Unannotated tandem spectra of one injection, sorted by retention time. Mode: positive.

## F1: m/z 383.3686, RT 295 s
x: [95.0509, 130.0476, 150.1305, 155.1362, 162.1033, 175.1447, 195.1758, 319.2330, 338.2497, 338.3058, 340.2234, 342.0926, 358.2040, 365.2598, 369.2757, 381.2490, 381.8045, 383.3648]
rel: [8, 8, 7, 8, 9, 8, 8, 8, 8, 14, 8, 8, 9, 8, 8, 9, 9, 100]

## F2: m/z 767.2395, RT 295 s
x: [177.0602, 177.1263, 211.0082, 222.0288, 232.1444, 257.1570, 258.0761, 310.1587, 347.0639, 365.0604, 383.0735, 395.1094, 396.1135, 413.1241, 425.2411, 628.0338, 729.1793, 765.4533]
rel: [6, 6, 6, 6, 6, 6, 6, 6, 6, 23, 6, 100, 23, 7, 6, 7, 6, 6]

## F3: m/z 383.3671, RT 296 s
x: [110.9784, 153.1296, 168.0869, 185.1046, 246.1131, 281.1576, 297.2052, 329.2533, 338.2462, 338.3025, 343.2115, 347.1898, 347.2269, 359.2510, 365.3132, 366.2333, 381.2133, 383.3621]
rel: [7, 7, 5, 5, 7, 5, 8, 6, 6, 8, 5, 5, 5, 5, 5, 6, 5, 100]

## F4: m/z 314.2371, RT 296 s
x: [117.0686, 125.0964, 144.0832, 149.0599, 149.1335, 160.0026, 219.0661, 221.9683, 236.9981, 253.1809, 254.2475, 255.2507, 280.2624, 297.2909, 298.2737, 299.2790, 300.2791, 314.2407]
rel: [5, 4, 4, 7, 5, 4, 4, 4, 4, 4, 100, 14, 9, 4, 19, 5, 4, 6]

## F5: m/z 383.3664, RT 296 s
x: [147.1204, 149.0753, 169.0085, 202.1053, 224.0586, 268.0625, 285.2832, 309.2504, 332.9544, 338.3056, 345.2183, 358.2194, 359.1796, 363.2553, 364.2919, 381.2409, 381.2700, 383.3643]
rel: [5, 5, 4, 5, 5, 4, 5, 6, 6, 17, 4, 5, 6, 6, 5, 11, 6, 100]

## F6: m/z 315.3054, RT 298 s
x: [133.1005, 149.0589, 153.1247, 185.0640, 203.1786, 228.1271, 252.2486, 254.2477, 255.2510, 256.2556, 263.1999, 263.2301, 279.1410, 279.1964, 280.2624, 298.2744, 299.2685, 300.2790]
rel: [11, 20, 5, 5, 5, 5, 6, 100, 16, 7, 9, 9, 5, 14, 7, 28, 7, 8]

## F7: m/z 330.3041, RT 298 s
x: [107.0832, 147.1203, 149.0625, 155.1437, 209.1927, 211.2048, 235.1409, 262.2578, 264.2028, 264.2693, 265.2725, 275.1692, 277.2507, 294.2781, 295.2840, 303.2163, 312.2879, 328.3647]
rel: [9, 10, 13, 10, 9, 17, 12, 13, 9, 23, 20, 10, 10, 100, 32, 10, 12, 15]

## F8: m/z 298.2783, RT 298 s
x: [131.0475, 135.0788, 137.1315, 163.0726, 166.1208, 197.1083, 197.1557, 239.1602, 239.2408, 240.2357, 250.2540, 251.2643, 257.2455, 258.2433, 262.2533, 275.2578, 280.2628, 281.2690]
rel: [10, 10, 9, 28, 9, 9, 9, 29, 11, 9, 15, 10, 28, 13, 21, 25, 100, 32]

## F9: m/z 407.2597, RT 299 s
x: [107.0880, 121.0393, 121.0645, 129.9660, 231.1367, 269.1603, 278.2016, 311.1958, 315.0693, 349.1893, 366.7432, 371.2267, 389.2459, 390.2509, 391.2553, 394.2186, 405.2218, 405.3480]
rel: [11, 45, 12, 14, 13, 10, 11, 15, 10, 10, 12, 10, 100, 22, 15, 12, 22, 17]

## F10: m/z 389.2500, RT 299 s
x: [93.0707, 95.0878, 121.0389, 122.0619, 125.1030, 139.0482, 144.0831, 195.1230, 268.9223, 275.0767, 289.1476, 367.1838, 371.0544, 371.2330, 372.2334, 373.2520, 387.0748, 387.2482]
rel: [19, 20, 81, 19, 21, 21, 21, 20, 21, 21, 23, 20, 21, 100, 24, 20, 21, 54]

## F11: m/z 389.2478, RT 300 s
x: [95.0897, 121.0386, 133.0874, 139.0480, 171.1162, 197.0356, 243.1279, 281.0675, 300.2212, 343.1783, 355.2339, 367.1584, 371.2279, 372.2313, 387.2136, 387.2476, 387.3028, 389.2421]
rel: [8, 22, 8, 7, 6, 7, 7, 8, 7, 7, 7, 7, 31, 11, 7, 11, 8, 100]

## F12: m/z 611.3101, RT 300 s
x: [106.0721, 109.0328, 125.0964, 195.1092, 251.1193, 325.1678, 334.1887, 343.2262, 361.2698, 448.2447, 452.2228, 481.2113, 505.3678, 517.1138, 529.9189, 571.3964, 609.3232, 611.3021]
rel: [8, 7, 7, 7, 6, 7, 7, 7, 6, 7, 8, 7, 8, 9, 7, 7, 21, 100]

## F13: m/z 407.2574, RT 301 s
x: [121.0399, 121.0995, 127.0750, 145.0992, 167.0394, 173.0356, 189.1130, 231.1549, 234.1449, 267.2686, 329.2067, 374.2514, 374.3206, 389.2401, 390.2455, 391.2458, 405.2576, 407.2523]
rel: [15, 7, 8, 8, 9, 7, 10, 8, 7, 9, 7, 9, 8, 26, 10, 14, 10, 100]

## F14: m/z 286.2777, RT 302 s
x: [97.0971, 112.1186, 121.1049, 125.1350, 145.1040, 175.1474, 213.1189, 225.2177, 235.2106, 238.2512, 243.0970, 250.2527, 255.1143, 268.1926, 268.2646, 269.2673, 270.2723, 280.1617]
rel: [3, 4, 4, 4, 4, 5, 3, 4, 3, 10, 4, 5, 3, 4, 100, 32, 8, 3]

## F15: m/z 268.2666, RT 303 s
x: [107.0573, 107.0868, 127.0767, 127.1092, 141.1289, 173.0986, 178.1015, 192.1878, 205.2007, 215.1759, 229.2128, 235.1806, 235.2090, 238.2547, 249.1350, 250.2530, 251.1962, 268.2633]
rel: [5, 7, 5, 6, 5, 6, 5, 5, 6, 8, 6, 6, 12, 12, 9, 10, 8, 100]

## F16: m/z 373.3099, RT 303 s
x: [95.1170, 100.0759, 137.0967, 163.1110, 179.1405, 195.0955, 209.1181, 218.0611, 248.0822, 254.2477, 255.2482, 256.2526, 268.2612, 345.2553, 373.3052]
rel: [3, 3, 3, 3, 4, 4, 4, 3, 3, 100, 15, 3, 3, 3, 60]

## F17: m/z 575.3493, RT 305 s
x: [97.1023, 125.0972, 153.0910, 227.1258, 245.1370, 369.2250, 387.2365, 388.2373, 397.2200, 415.2299, 416.2388, 456.2652, 537.3306, 539.3223, 540.3299, 557.3376, 558.3384, 559.3468]
rel: [15, 12, 12, 27, 23, 28, 100, 22, 13, 59, 24, 14, 14, 23, 18, 23, 20, 19]

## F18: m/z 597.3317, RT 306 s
x: [113.0594, 147.1130, 155.0778, 161.1363, 209.1553, 229.0890, 267.1549, 273.1118, 273.9963, 352.1604, 363.2072, 383.0052, 395.2615, 415.2112, 451.0144, 579.3245, 595.3476, 597.3248]
rel: [7, 7, 9, 8, 7, 9, 7, 8, 8, 7, 7, 8, 7, 7, 8, 8, 17, 100]

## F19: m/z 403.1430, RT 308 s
x: [97.0600, 135.0436, 203.0731, 226.2185, 268.0463, 287.0561, 287.1669, 312.0626, 315.0472, 330.0685, 335.1456, 357.0622, 373.0918, 383.2554, 388.1183, 400.4137, 401.2355, 403.1387]
rel: [3, 5, 6, 4, 4, 11, 5, 5, 7, 4, 4, 4, 6, 5, 9, 5, 4, 100]

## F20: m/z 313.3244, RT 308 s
x: [105.0305, 106.0722, 106.0906, 110.1047, 115.0703, 121.1026, 149.0574, 187.1063, 203.1156, 212.2028, 227.1854, 229.0712, 255.1240, 268.2662, 269.2693, 270.2775, 311.2167, 313.3218]
rel: [4, 4, 5, 4, 4, 4, 6, 4, 4, 4, 4, 5, 5, 15, 7, 5, 8, 100]

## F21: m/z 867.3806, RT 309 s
x: [268.2639, 269.2662, 437.1837, 439.2035, 451.3153, 453.1690, 453.2598, 454.1715, 454.3478, 455.1655, 455.3513, 456.1749, 863.5621]
rel: [10, 4, 4, 3, 9, 100, 3, 17, 5, 10, 3, 4, 4]

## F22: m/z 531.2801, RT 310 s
x: [116.0813, 119.0857, 120.0882, 129.0638, 133.0660, 135.0822, 167.0678, 217.1224, 253.1604, 263.1296, 264.1309, 367.2883, 397.2033, 403.2187, 411.1827, 529.3541, 529.4116, 531.2753]
rel: [6, 100, 12, 7, 24, 9, 6, 6, 6, 23, 9, 6, 13, 7, 14, 19, 6, 26]

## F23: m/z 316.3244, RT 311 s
x: [99.0819, 103.0149, 105.0336, 106.0517, 106.0836, 107.0490, 143.0803, 145.0610, 149.0575, 185.9116, 221.1191, 270.2740, 283.1648, 283.1882, 298.2310, 301.2911, 314.3216, 316.3224]
rel: [6, 5, 6, 10, 5, 5, 5, 6, 14, 7, 6, 5, 7, 8, 9, 6, 5, 100]

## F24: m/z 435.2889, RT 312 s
x: [93.0457, 102.0446, 107.0840, 121.0392, 129.0520, 135.0442, 138.9817, 141.1275, 146.0901, 167.1038, 201.1415, 205.0924, 323.1921, 324.2831, 416.3425, 417.2735, 433.2089, 435.2832]
rel: [6, 7, 6, 21, 6, 6, 6, 6, 7, 6, 6, 6, 6, 6, 6, 25, 6, 100]

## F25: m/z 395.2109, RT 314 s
x: [105.0341, 123.0382, 127.1080, 164.9264, 177.0914, 178.0933, 201.1123, 202.1212, 207.1362, 270.0616, 273.1660, 281.1744, 290.2550, 352.2241, 361.2391, 377.1956, 377.2540, 393.2747]
rel: [16, 6, 5, 6, 100, 8, 11, 5, 6, 6, 21, 5, 5, 6, 11, 8, 6, 23]

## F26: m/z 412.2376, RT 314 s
x: [105.0334, 109.1014, 111.0413, 119.0849, 123.0463, 135.0788, 151.1116, 169.1171, 177.0911, 178.0907, 201.1159, 250.2350, 260.2014, 273.1691, 353.2092, 357.2042, 361.2437, 377.1951]
rel: [22, 8, 10, 40, 8, 9, 9, 9, 100, 16, 24, 9, 9, 11, 11, 9, 9, 18]

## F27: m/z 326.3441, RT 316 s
x: [95.0472, 103.0734, 130.0885, 131.1064, 189.0558, 200.0247, 201.1652, 205.1950, 229.9868, 234.1025, 237.2278, 268.2678, 273.1876, 285.2769, 286.2839, 291.1934, 308.2939, 326.3426]
rel: [9, 7, 9, 7, 8, 8, 9, 8, 8, 11, 9, 11, 9, 26, 14, 11, 8, 100]

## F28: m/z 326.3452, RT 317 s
x: [106.0496, 145.1161, 160.0857, 163.1160, 187.1770, 203.1719, 221.0984, 251.1541, 268.2643, 273.1842, 282.2722, 285.2771, 286.2746, 291.2047, 292.2222, 293.2100, 307.2142, 308.2849]
rel: [20, 19, 19, 22, 22, 17, 17, 18, 19, 17, 21, 100, 32, 20, 21, 26, 18, 20]

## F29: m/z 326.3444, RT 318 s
x: [107.0634, 109.1035, 171.1059, 199.2157, 217.1020, 218.0845, 229.1583, 247.2467, 267.2729, 271.1055, 282.2835, 285.2812, 286.2801, 291.2001, 295.2104, 303.2923, 324.3200, 326.3413]
rel: [8, 9, 7, 8, 8, 8, 8, 7, 11, 7, 8, 34, 11, 13, 9, 14, 9, 100]

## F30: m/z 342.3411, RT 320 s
x: [94.0670, 96.0538, 102.0902, 105.0340, 140.0689, 147.0119, 156.1061, 163.0748, 205.1009, 222.7688, 223.1369, 229.0951, 261.2285, 286.1569, 297.1676, 325.2024, 326.3198, 342.3365]
rel: [6, 4, 9, 9, 5, 5, 5, 25, 5, 5, 4, 5, 4, 5, 5, 8, 5, 100]

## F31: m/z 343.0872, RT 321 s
x: [105.0328, 106.0342, 135.0419, 148.9831, 149.0595, 150.0641, 150.9868, 163.0748, 209.1180, 212.9845, 238.9997, 265.0151, 267.0137, 283.0247, 285.0201, 325.2430, 341.0807, 343.0844]
rel: [66, 14, 10, 10, 49, 13, 19, 38, 10, 12, 21, 19, 15, 13, 20, 15, 29, 100]

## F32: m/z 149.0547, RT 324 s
x: [105.0333, 106.0397, 130.0090, 130.9575, 139.0543, 147.1179]
rel: [100, 31, 17, 22, 18, 16]

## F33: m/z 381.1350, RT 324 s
x: [126.0991, 133.1012, 157.1037, 174.0808, 197.0050, 203.0701, 209.1151, 232.0768, 236.0961, 243.1644, 273.0987, 329.2101, 340.1796, 347.2232, 365.2248, 379.1815, 379.2528, 381.1312]
rel: [3, 4, 4, 4, 3, 5, 5, 5, 3, 3, 4, 4, 4, 4, 4, 5, 4, 100]

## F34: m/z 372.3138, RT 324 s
x: [104.0607, 105.0303, 149.0638, 149.1359, 155.1041, 161.0960, 202.1758, 211.2037, 222.2261, 268.1373, 298.0799, 313.2371, 314.2410, 319.2261, 353.2335, 370.2534, 370.3898, 372.3098]
rel: [3, 6, 8, 3, 3, 4, 3, 5, 3, 3, 4, 12, 3, 3, 3, 3, 4, 100]

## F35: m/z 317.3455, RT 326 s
x: [95.0816, 97.9681, 105.0339, 135.1158, 141.1678, 149.0600, 150.0620, 150.1404, 153.0498, 155.1487, 199.0473, 213.0463, 245.2277, 279.2274, 281.2438, 298.3060, 300.2807, 315.1915]
rel: [6, 5, 25, 7, 6, 100, 6, 5, 6, 6, 6, 5, 9, 8, 8, 5, 6, 8]

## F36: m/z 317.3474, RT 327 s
x: [97.1011, 105.0333, 111.1177, 123.0775, 138.0962, 149.0586, 149.0996, 150.0631, 187.1335, 205.1978, 229.0891, 245.2232, 246.2256, 263.2336, 264.2407, 271.1779, 281.2481, 300.1741]
rel: [22, 20, 23, 17, 14, 100, 12, 27, 16, 14, 20, 15, 19, 37, 16, 19, 21, 15]

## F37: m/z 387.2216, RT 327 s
x: [117.0721, 133.0660, 135.0396, 135.0828, 145.0655, 147.0813, 173.0969, 174.0987, 191.1075, 192.1117, 201.1473, 237.1482, 245.1388, 254.2496, 282.2776, 289.2188, 385.2394, 385.3488]
rel: [10, 8, 5, 12, 9, 7, 25, 7, 100, 15, 8, 38, 6, 5, 16, 5, 7, 8]

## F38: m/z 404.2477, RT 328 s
x: [97.0658, 107.0503, 135.0811, 160.1259, 161.0982, 191.1075, 192.1106, 213.1073, 237.1488, 238.1493, 239.1564, 255.1556, 348.2832, 359.1945, 364.1893, 371.2395, 384.3457, 404.2500]
rel: [6, 9, 28, 7, 15, 93, 17, 7, 100, 14, 7, 8, 7, 6, 6, 9, 7, 7]

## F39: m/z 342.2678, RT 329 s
x: [105.0314, 106.0497, 109.1055, 121.1009, 122.1102, 135.1182, 141.9566, 147.1179, 163.0748, 167.1062, 174.0781, 219.2112, 237.2232, 238.2300, 282.2787, 317.1408, 324.2622, 325.2254]
rel: [19, 100, 7, 11, 7, 12, 7, 7, 9, 8, 8, 11, 14, 9, 9, 7, 10, 9]

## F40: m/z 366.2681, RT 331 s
x: [95.0840, 106.0414, 112.0744, 124.0682, 135.0826, 156.0638, 158.0817, 166.0747, 223.1755, 251.1572, 305.1173, 305.2415, 307.1340, 331.1862, 341.1249, 348.2528, 349.2611, 366.2647]
rel: [9, 9, 9, 10, 9, 9, 23, 9, 10, 9, 9, 10, 12, 11, 21, 45, 16, 100]

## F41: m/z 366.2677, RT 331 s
x: [105.0345, 109.1056, 112.0786, 129.0678, 146.0780, 158.0809, 170.0776, 202.0996, 212.1291, 220.1386, 305.1082, 313.2175, 323.1230, 329.2570, 332.1313, 341.1272, 348.2549, 366.2623]
rel: [5, 6, 7, 5, 9, 6, 5, 6, 7, 5, 8, 5, 9, 7, 5, 9, 33, 100]

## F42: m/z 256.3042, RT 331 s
x: [95.0491, 107.0840, 111.0814, 111.1188, 123.1142, 125.1320, 153.1345, 157.1013, 163.0766, 187.1715, 202.1306, 204.1823, 216.2270, 237.2155, 239.0686, 239.1226, 241.2901, 256.3011]
rel: [7, 7, 8, 8, 6, 6, 7, 7, 7, 13, 7, 7, 7, 10, 8, 8, 8, 100]

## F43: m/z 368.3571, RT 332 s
x: [115.0830, 121.0624, 126.0254, 129.0645, 130.0522, 133.0999, 147.0745, 159.1187, 161.1331, 165.1613, 277.1582, 308.2973, 343.1759, 348.2519, 349.2516, 366.1411, 366.2613, 368.3528]
rel: [4, 5, 4, 5, 5, 4, 6, 4, 6, 4, 4, 5, 5, 15, 6, 6, 30, 100]

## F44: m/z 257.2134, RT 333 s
x: [105.0712, 109.0266, 111.0818, 113.0954, 122.1072, 123.0810, 133.1003, 136.9337, 149.0485, 155.1437, 183.1352, 189.1705, 200.2011, 211.2065, 221.1220, 237.1848, 239.1270, 239.2008]
rel: [49, 76, 56, 56, 58, 49, 58, 49, 51, 54, 71, 51, 98, 58, 100, 56, 58, 93]

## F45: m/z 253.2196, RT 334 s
x: [95.0858, 97.1014, 107.0865, 109.1013, 119.0853, 121.1004, 123.1138, 125.0953, 133.1010, 137.1315, 147.1174, 148.1173, 153.1279, 161.1325, 193.1963, 217.1953, 235.2046, 236.2096]
rel: [26, 19, 24, 31, 29, 26, 25, 18, 30, 28, 24, 19, 19, 36, 19, 100, 96, 25]

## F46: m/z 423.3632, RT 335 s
x: [107.0851, 130.0318, 135.1157, 141.1127, 149.0947, 156.0837, 215.1116, 252.9374, 309.1721, 314.1807, 319.9227, 320.2959, 321.2987, 322.2950, 337.1866, 358.1326, 420.3098, 423.3574]
rel: [8, 8, 14, 8, 9, 12, 8, 8, 12, 9, 9, 100, 45, 13, 8, 8, 12, 22]

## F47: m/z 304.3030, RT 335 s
x: [95.0859, 135.0834, 139.1105, 177.0919, 189.1295, 193.1563, 195.0870, 195.1536, 212.2392, 213.2436, 229.0830, 230.0771, 241.2376, 242.1958, 253.0670, 273.1348, 302.1371, 304.2998]
rel: [3, 4, 3, 3, 4, 4, 4, 4, 7, 4, 4, 4, 4, 4, 3, 3, 3, 100]

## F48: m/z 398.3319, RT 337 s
x: [105.0692, 112.0807, 125.0587, 135.1043, 142.9852, 143.1065, 149.1336, 150.1356, 151.1091, 176.1514, 209.1180, 237.2202, 271.0656, 295.2139, 309.1793, 329.1958, 339.2585, 398.3270]
rel: [6, 6, 6, 6, 7, 6, 6, 6, 11, 6, 7, 7, 6, 6, 6, 6, 14, 100]

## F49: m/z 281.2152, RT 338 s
x: [91.0507, 95.0849, 105.0692, 109.1006, 119.0852, 123.1179, 125.0587, 125.1298, 135.1141, 137.1366, 149.1321, 153.0916, 167.1062, 181.1225, 193.1175, 204.1454, 227.1864, 263.2012]
rel: [17, 34, 16, 15, 16, 20, 24, 17, 24, 14, 21, 17, 20, 25, 14, 15, 17, 100]

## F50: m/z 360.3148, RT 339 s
x: [104.0708, 105.0332, 122.0789, 133.1024, 135.1159, 163.0771, 164.0785, 191.1108, 243.1353, 263.2409, 275.1529, 285.0919, 285.1440, 301.1747, 342.1813, 342.3043, 349.0411, 360.3101]
rel: [44, 19, 13, 10, 9, 44, 14, 15, 100, 10, 9, 9, 19, 19, 9, 15, 10, 90]

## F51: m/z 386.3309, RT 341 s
x: [92.9826, 105.0345, 115.0863, 121.1062, 133.0963, 137.0571, 138.0916, 179.9983, 193.0763, 209.0117, 254.2619, 257.1987, 273.0891, 279.2343, 315.2986, 325.2865, 384.2344, 386.3254]
rel: [8, 8, 14, 9, 8, 8, 12, 8, 12, 8, 10, 8, 8, 8, 10, 11, 11, 100]

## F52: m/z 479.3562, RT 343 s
x: [99.0563, 109.1036, 137.0455, 197.0945, 213.1104, 230.0743, 239.2338, 269.2456, 270.0830, 285.1433, 289.1750, 293.1033, 296.2959, 297.2993, 343.1892, 365.1654, 477.2864, 479.3498]
rel: [9, 13, 9, 10, 13, 10, 10, 10, 9, 16, 9, 10, 77, 30, 10, 10, 13, 100]

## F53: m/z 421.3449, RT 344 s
x: [99.0405, 105.0683, 108.0594, 135.0757, 186.1042, 237.8776, 241.1501, 251.1478, 318.2782, 334.1347, 335.1931, 363.3349, 364.3391, 380.1947, 419.1466, 419.2344, 419.2727, 421.3411]
rel: [6, 5, 6, 4, 6, 4, 4, 5, 6, 4, 6, 12, 8, 5, 7, 6, 10, 100]

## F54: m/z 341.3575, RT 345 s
x: [105.0316, 115.0256, 151.9972, 156.0391, 163.0719, 163.1466, 179.1405, 184.1403, 195.1761, 221.2316, 280.1453, 296.2955, 296.7772, 297.2973, 323.2505, 324.2045, 333.2993, 341.3531]
rel: [3, 1, 1, 1, 8, 2, 1, 1, 1, 1, 1, 37, 2, 8, 1, 1, 1, 100]

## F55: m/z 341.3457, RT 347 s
x: [93.0670, 101.9602, 105.0357, 106.0517, 111.1167, 113.9831, 123.1164, 125.0587, 129.0565, 152.0619, 163.0742, 163.1516, 166.0979, 245.1505, 296.2939, 297.2960, 327.0764, 339.2454]
rel: [7, 7, 13, 7, 7, 9, 7, 7, 9, 13, 19, 11, 7, 7, 100, 23, 48, 7]

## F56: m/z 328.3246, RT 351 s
x: [99.0819, 127.0227, 137.1361, 139.1503, 149.0631, 155.1065, 213.1333, 267.2618, 276.1924, 280.2997, 285.2759, 289.1544, 291.2286, 292.2993, 294.1522, 309.2279, 310.3090, 311.3128]
rel: [5, 5, 5, 6, 5, 5, 5, 8, 5, 12, 14, 8, 7, 5, 5, 5, 100, 50]

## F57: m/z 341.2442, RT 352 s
x: [105.0358, 132.1098, 133.0995, 138.0910, 143.9519, 159.1136, 163.0742, 217.0638, 279.2372, 282.2472, 284.2999, 296.2949, 302.1681, 305.2517, 311.1854, 339.1974, 339.2783, 341.2416]
rel: [43, 19, 18, 63, 19, 22, 100, 23, 19, 21, 22, 85, 21, 28, 24, 22, 19, 82]

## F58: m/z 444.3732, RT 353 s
x: [120.9553, 143.0899, 144.1056, 145.0482, 147.1180, 151.0750, 155.1414, 194.1081, 196.1187, 224.1063, 283.2619, 295.0978, 305.1791, 312.7624, 319.2441, 363.7003, 409.2697, 444.3696]
rel: [8, 6, 6, 7, 7, 7, 6, 6, 6, 7, 6, 7, 6, 6, 7, 7, 9, 100]

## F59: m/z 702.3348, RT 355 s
x: [87.1197, 105.0341, 144.0929, 145.0658, 163.0761, 164.0777, 175.1475, 215.1643, 259.2370, 343.1537, 344.1585, 346.1981, 360.1827, 361.1842, 365.1348, 599.3228, 687.4769, 699.4254]
rel: [4, 17, 4, 4, 42, 8, 4, 4, 3, 21, 7, 3, 7, 5, 100, 4, 4, 5]

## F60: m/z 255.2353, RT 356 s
x: [109.1025, 111.1151, 121.1004, 123.1171, 125.0969, 135.1168, 137.1320, 139.1106, 149.1304, 153.1276, 163.1471, 167.1421, 177.1664, 181.1564, 195.1740, 219.2102, 220.2179, 237.2213]
rel: [17, 16, 23, 15, 20, 45, 15, 28, 45, 34, 23, 34, 16, 19, 16, 100, 23, 41]

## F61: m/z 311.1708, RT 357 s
x: [91.0544, 105.0707, 118.0770, 121.0732, 135.0446, 135.1168, 136.0492, 137.0517, 141.1297, 161.0968, 165.0521, 181.1282, 181.1560, 185.0369, 232.0807, 236.0959, 292.2356, 293.2186]
rel: [7, 7, 9, 8, 100, 7, 23, 8, 9, 51, 19, 8, 8, 8, 7, 8, 10, 11]

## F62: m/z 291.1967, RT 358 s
x: [105.0651, 107.0840, 109.0993, 133.0623, 137.0966, 137.1326, 149.0256, 159.1237, 161.0586, 179.0750, 179.1085, 207.1418, 245.1193, 247.0873, 247.1155, 254.2169, 289.1764, 291.1929]
rel: [2, 3, 2, 2, 3, 2, 3, 2, 3, 2, 2, 2, 2, 2, 3, 2, 2, 100]

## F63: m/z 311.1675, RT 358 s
x: [103.0532, 105.0695, 111.1139, 117.0718, 118.0771, 135.0438, 135.0710, 136.0479, 139.0788, 146.0721, 151.1140, 155.1463, 159.0109, 161.0954, 162.0984, 165.0924, 277.2164, 289.9530]
rel: [5, 9, 5, 7, 5, 100, 5, 14, 4, 10, 4, 4, 4, 40, 8, 6, 5, 4]

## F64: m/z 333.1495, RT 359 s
x: [120.0640, 123.1164, 149.0617, 178.1731, 189.1679, 253.2148, 291.1911, 292.1951, 302.1821, 312.3259, 313.1774, 313.3272, 330.3354, 331.1837, 331.2314, 331.2587, 331.3396, 333.1448]
rel: [14, 9, 23, 9, 9, 12, 30, 18, 9, 20, 9, 22, 13, 15, 12, 14, 20, 100]

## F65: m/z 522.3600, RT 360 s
x: [104.1061, 105.1079, 124.9987, 125.0973, 133.1061, 151.0157, 155.0695, 155.9868, 177.1131, 183.0922, 184.0723, 247.1310, 283.0209, 309.2456, 504.3382, 514.7794, 519.3043, 522.3556]
rel: [23, 9, 12, 8, 8, 7, 8, 8, 11, 7, 26, 7, 10, 7, 18, 8, 10, 100]

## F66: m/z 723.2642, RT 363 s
x: [108.0966, 131.0882, 141.1204, 146.0973, 203.1071, 233.1323, 303.1230, 342.6742, 365.1374, 381.1102, 382.1136, 383.1075, 420.1442, 427.1074, 575.2480, 684.4317, 721.3804, 721.4645]
rel: [4, 3, 3, 4, 3, 3, 4, 4, 10, 100, 22, 13, 3, 8, 3, 3, 4, 7]

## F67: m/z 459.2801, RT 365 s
x: [99.0088, 105.0328, 107.0501, 128.0669, 132.9751, 135.0806, 163.0771, 173.0952, 191.1064, 192.1124, 228.0612, 235.1281, 309.2050, 310.0468, 323.1650, 328.0641, 338.0454, 414.0724]
rel: [9, 14, 10, 8, 8, 33, 10, 30, 100, 20, 8, 19, 18, 10, 22, 8, 9, 13]

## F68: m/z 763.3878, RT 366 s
x: [146.9820, 321.1451, 365.1366, 366.1419, 421.2332, 422.2339, 423.2355]
rel: [4, 6, 13, 7, 100, 28, 7]

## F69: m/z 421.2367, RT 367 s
x: [99.0463, 105.0315, 118.0862, 124.0424, 129.0565, 163.1109, 170.1035, 173.1509, 184.0701, 213.1335, 221.1516, 231.1521, 246.1912, 273.1514, 365.1310, 405.2573, 419.2685, 421.2310]
rel: [8, 9, 8, 7, 9, 8, 10, 8, 8, 9, 7, 8, 8, 8, 11, 8, 8, 100]

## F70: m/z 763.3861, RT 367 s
x: [146.9804, 203.0420, 221.0533, 321.1393, 365.1352, 366.1401, 421.2321, 422.2350, 423.2361, 760.5136]
rel: [14, 4, 4, 10, 17, 5, 100, 25, 6, 4]

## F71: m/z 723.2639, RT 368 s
x: [97.0639, 143.1113, 163.0780, 219.1076, 239.9703, 251.0598, 254.2103, 272.1831, 275.1893, 292.1375, 365.1359, 381.1110, 382.1127, 383.1118, 387.2347, 421.2350, 535.2925, 720.3307]
rel: [6, 6, 7, 6, 7, 6, 7, 8, 7, 6, 11, 100, 28, 9, 7, 6, 6, 6]

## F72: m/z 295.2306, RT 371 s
x: [91.0545, 105.0701, 107.0855, 119.0837, 125.0954, 137.0950, 149.1310, 151.1095, 161.1314, 179.1394, 207.1375, 231.2073, 241.1904, 259.2070, 277.2165, 278.2143, 281.2087, 293.2088]
rel: [11, 12, 11, 14, 14, 11, 13, 30, 11, 13, 11, 11, 21, 16, 100, 23, 17, 14]

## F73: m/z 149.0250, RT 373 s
x: [105.9514, 109.1097, 121.0292, 147.0384, 147.0794, 147.1252, 149.0231]
rel: [6, 7, 19, 5, 6, 6, 100]

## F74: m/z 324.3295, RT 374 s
x: [95.0840, 147.1253, 151.1068, 171.1736, 204.1824, 209.1584, 217.2008, 219.2253, 257.1458, 267.2644, 275.1512, 285.2783, 291.2421, 303.2900, 304.1942, 307.2161, 322.2428, 324.3268]
rel: [3, 3, 4, 3, 5, 3, 3, 3, 6, 3, 5, 10, 3, 6, 4, 3, 4, 100]

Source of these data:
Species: Homo sapiens
MS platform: maXis
Material: skin swab
Study: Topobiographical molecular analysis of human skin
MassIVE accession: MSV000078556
